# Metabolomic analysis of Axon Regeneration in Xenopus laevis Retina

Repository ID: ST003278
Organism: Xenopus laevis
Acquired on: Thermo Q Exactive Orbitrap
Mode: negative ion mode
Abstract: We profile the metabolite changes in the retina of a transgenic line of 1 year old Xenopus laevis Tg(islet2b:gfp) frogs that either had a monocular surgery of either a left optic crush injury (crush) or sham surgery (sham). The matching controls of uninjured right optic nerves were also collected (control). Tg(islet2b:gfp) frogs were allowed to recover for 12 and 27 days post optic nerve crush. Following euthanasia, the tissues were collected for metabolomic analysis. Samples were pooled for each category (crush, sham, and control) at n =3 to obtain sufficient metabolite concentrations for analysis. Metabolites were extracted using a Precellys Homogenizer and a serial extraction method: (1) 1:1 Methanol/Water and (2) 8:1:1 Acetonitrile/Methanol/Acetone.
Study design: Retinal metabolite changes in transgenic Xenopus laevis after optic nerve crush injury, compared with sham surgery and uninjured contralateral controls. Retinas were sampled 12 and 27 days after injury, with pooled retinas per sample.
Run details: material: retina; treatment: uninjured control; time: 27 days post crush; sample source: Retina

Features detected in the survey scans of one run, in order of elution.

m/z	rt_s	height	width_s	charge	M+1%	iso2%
160.8411	640	1.7e4	5	-	-	-
105.0181	640	1.6e4	4	-	-	-
210.0613	640	3.7e3	12	-	-	-
160.8411	646	1.5e4	7	-	-	-
132.8668	646	6.7e3	7	-	-	-
188.9711	646	4.9e3	7	-	-	-
127.0001	646	4.7e3	6	-	-	-
242.9433	646	3.2e3	4	-	-	-
162.8382	648	2.6e4	6	-	-	-
119.0338	648	1.1e4	5	-	-	-
180.9723	648	8.4e3	4	-	-	-
421.2268	648	4.5e3	9	-	-	-
102.9556	648	4.4e3	7	-	-	-
180.8989	648	3.6e3	6	-	-	-
134.8639	648	3.3e3	9	-	-	-
256.9592	648	1.4e3	9	-	-	-
87.7220	652	1.3e3	10	-	-	-
119.0338	658	4.3e3	9	-	-	-
789.4705	659	1.6e3	15	-	-	-
174.9553	661	9.1e3	4	-	-	-
132.8667	661	5.0e3	5	-	-	-
102.9555	661	1.7e3	9	-	-	-
172.0872	665	1.6e4	4	-	-	-
174.9553	665	1.4e4	5	-	-	-
180.9723	665	1.1e4	4	-	-	-
208.0642	665	9.2e3	4	-	-	-
119.0338	665	8.1e3	5	-	-	-
210.0612	665	3.5e3	8	-	-	-
105.0180	673	1.7e4	7	-	-	-
162.8381	673	1.4e4	3	-	-	-
80.9735	673	7.5e3	5	-	-	-
105.9591	673	1.7e3	4	-	-	-
134.8638	675	1.4e4	5	-	-	-
134.8649	675	8.2e3	5	-	-	-
102.9555	675	5.4e3	5	-	-	-
194.9880	675	4.3e3	5	-	-	-
188.9711	677	2.3e4	6	-	-	-
127.0002	677	1.8e4	7	-	-	-
158.8458	677	1.4e4	6	-	-	-
421.2269	677	1.3e4	8	-	-	-
128.9585	677	9.3e3	7	-	-	-
136.8621	677	7.6e3	6	-	-	-
208.9341	677	5.6e3	6	-	-	-
316.9480	677	3.3e3	8	-	-	-
262.9762	677	3.1e3	12	-	-	-
170.8324	677	2.6e3	5	-	-	-
129.9747	677	2.5e3	7	-	-	-
238.9316	677	2.5e3	7	-	-	-
330.9638	677	2.5e3	5	-	-	-
210.9312	677	2.5e3	7	-	-	-
105.0181	678	3.0e4	4	-	-	-
132.8668	678	3.0e4	5	-	-	-
80.9736	678	2.6e4	4	-	-	-
180.9723	678	2.5e4	5	-	-	-
208.0642	678	2.5e4	7	-	-	-
172.8671	678	2.1e4	9	-	-	-
248.9604	678	1.1e4	6	-	-	-
82.9706	678	8.9e3	7	-	-	-
210.0613	678	8.0e3	4	-	-	-
170.9435	678	5.7e3	7	-	-	-
80.9736	682	3.2e4	4	-	-	-
105.9592	682	6.6e3	10	-	-	-
119.0338	686	2.3e4	9	-	-	-
82.9706	686	1.5e4	5	-	-	-
92.0057	686	1.2e4	5	-	-	-
102.9556	686	1.2e4	4	-	-	-
94.9893	686	1.0e4	8	-	-	-
134.8640	686	7.7e3	5	-	-	-
158.8457	686	5.8e3	8	-	-	-
93.0066	686	4.8e3	7	-	-	-
107.9926	686	3.7e3	10	-	-	-
87.7142	686	1.3e3	74	-	-	-
174.9553	689	2.9e4	8	-	-	-
190.9278	689	2.8e4	8	-	-	-
170.8700	689	2.2e4	6	-	-	-
180.9723	689	2.0e4	5	-	-	-
204.9436	689	1.9e4	6	-	-	-
127.0002	689	1.7e4	6	-	-	-
188.9711	689	1.5e4	5	-	-	-
421.2270	689	1.3e4	7	-	-	-
248.9604	689	1.0e4	5	-	-	-
136.8621	689	9.2e3	4	-	-	-
128.9585	689	8.8e3	5	-	-	-
208.9341	689	8.4e3	5	-	-	-
242.9434	689	6.4e3	6	-	-	-
258.9159	689	6.3e3	8	-	-	-
187.8604	689	5.8e3	6	-	-	-
194.9881	689	4.9e3	9	-	-	-
262.9762	689	4.6e3	5	-	-	-
255.8220	689	3.8e3	22	-	-	-
189.8574	689	3.1e3	7	-	-	-
158.9902	689	3.1e3	5	-	-	-
129.9747	689	2.9e3	8	-	-	-
219.8550	689	2.5e3	6	-	-	-
236.0958	689	1.9e3	6	-	-	-
789.4364	689	1.8e3	21	-	-	-
186.1030	689	1.5e3	7	-	-	-
259.8162	689	1.5e3	10	-	-	-
87.7163	689	1.4e3	27	-	-	-
91.8758	689	1.3e3	43	-	-	-
257.8191	690	3.6e3	20	-	-	-
105.0181	691	1.7e4	4	-	-	-
80.9735	691	1.2e4	4	-	-	-
82.9528	692	1.6e4	9	-	-	-
134.8936	692	4.8e3	12	-	-	-
87.7103	696	1.7e3	13	-	-	-
789.4204	698	1.5e3	13	-	-	-
105.0181	701	2.2e4	4	-	-	-
164.8352	701	1.6e4	4	-	-	-
80.9736	701	1.1e4	6	-	-	-
119.0338	701	5.2e3	6	-	-	-
82.9706	701	4.3e3	10	-	-	-
193.8149	702	9.1e3	14	-	-	-
158.9901	702	2.5e3	12	-	-	-
87.7097	702	1.9e3	6	-	-	-
134.8936	704	8.7e3	13	-	-	-
286.0810	704	7.0e3	10	-	-	-
190.8939	704	3.5e3	31	-	-	-
240.0046	704	1.2e3	23	-	-	-
84.9499	705	1.1e4	18	-	-	-
160.8408	706	1.6e4	12	-	-	-
162.8377	706	1.1e4	4	-	-	-
212.9787	707	4.7e3	10	-	-	-
134.8639	708	3.3e4	3	-	-	-
80.9736	708	2.5e4	4	-	-	-
180.9724	708	2.5e4	4	-	-	-
119.0339	708	2.4e4	6	-	-	-
134.8650	708	2.0e4	4	-	-	-
127.0002	708	1.7e4	4	-	-	-
248.9605	708	1.2e4	4	-	-	-
128.9585	708	1.0e4	4	-	-	-
219.8550	708	8.0e3	5	-	-	-
92.0058	708	7.7e3	4	-	-	-
257.8192	708	7.2e3	3	-	-	-
102.9556	708	7.0e3	5	-	-	-
262.9762	708	5.4e3	4	-	-	-
194.9881	708	5.4e3	4	-	-	-
258.9161	708	4.7e3	7	-	-	-
316.9481	708	4.5e3	6	-	-	-
421.2269	708	4.5e3	5	-	-	-
113.9878	708	2.8e3	5	-	-	-
107.9926	708	2.8e3	12	-	-	-
173.0842	708	1.6e3	25	-	-	-
209.8333	708	1.6e3	24	-	-	-
193.8150	709	1.2e4	5	-	-	-
286.0810	709	8.8e3	5	-	-	-
255.8221	709	6.7e3	4	-	-	-
87.7128	709	2.3e3	12	-	-	-
386.0748	711	1.5e3	25	-	-	-
158.9902	712	3.8e3	9	-	-	-
136.8907	713	3.2e3	18	-	-	-
87.7141	713	1.3e3	61	-	-	-
188.8969	714	4.9e3	15	-	-	-
193.8150	715	1.0e4	9	-	-	-
144.9908	716	1.4e3	7	-	-	-
87.7105	717	2.3e3	5	-	-	-
789.4008	717	1.5e3	38	-	-	-
135.8937	719	1.4e3	14	-	-	-
241.7578	721	1.3e3	41	-	-	-
166.9147	723	2.4e3	40	-	-	-
789.4417	724	1.3e3	5	-	-	-
82.9706	725	4.8e3	5	-	-	-
256.9194	725	2.5e3	21	-	-	-
160.8411	726	2.7e4	5	-	-	-
162.8381	726	2.5e4	7	-	-	-
105.0181	726	2.0e4	4	-	-	-
80.9735	726	1.2e4	6	-	-	-
150.8879	727	1.3e3	10	-	-	-
134.8936	729	1.0e4	15	-	-	-
153.9912	730	2.3e3	17	-	-	-
92.0058	731	3.3e4	4	-	-	-
119.0339	731	2.5e4	10	-	-	-
130.9556	731	3.4e3	17	-	-	-
222.0800	731	2.5e3	6	-	-	-
162.8346	731	2.4e3	7	-	-	-
789.4268	731	2.2e3	9	-	-	-
87.7122	731	1.7e3	13	-	-	-
168.9118	732	1.5e3	21	-	-	-
170.8701	734	3.2e4	12	-	-	-
173.0906	734	3.1e4	8	-	-	-
180.9724	734	2.6e4	5	-	-	-
127.0002	734	2.2e4	4	-	-	-
128.9585	734	1.7e4	5	-	-	-
248.9605	734	1.4e4	4	-	-	-
221.8520	734	1.1e4	7	-	-	-
194.9881	734	9.4e3	5	-	-	-
148.0064	734	8.6e3	5	-	-	-
206.0124	734	4.3e3	9	-	-	-
162.9020	734	3.0e3	17	-	-	-
144.9908	734	2.1e3	37	-	-	-
197.8023	734	2.1e3	9	-	-	-
156.0558	734	1.8e3	8	-	-	-
121.0032	734	1.4e3	32	-	-	-
391.1891	736	2.2e3	18	-	-	-
87.7130	736	1.6e3	26	-	-	-
134.8936	737	9.5e3	5	-	-	-
244.9853	737	8.4e3	17	-	-	-
168.9885	737	2.6e3	7	-	-	-
144.9224	737	2.5e3	8	-	-	-
594.3222	737	1.9e3	9	-	-	-
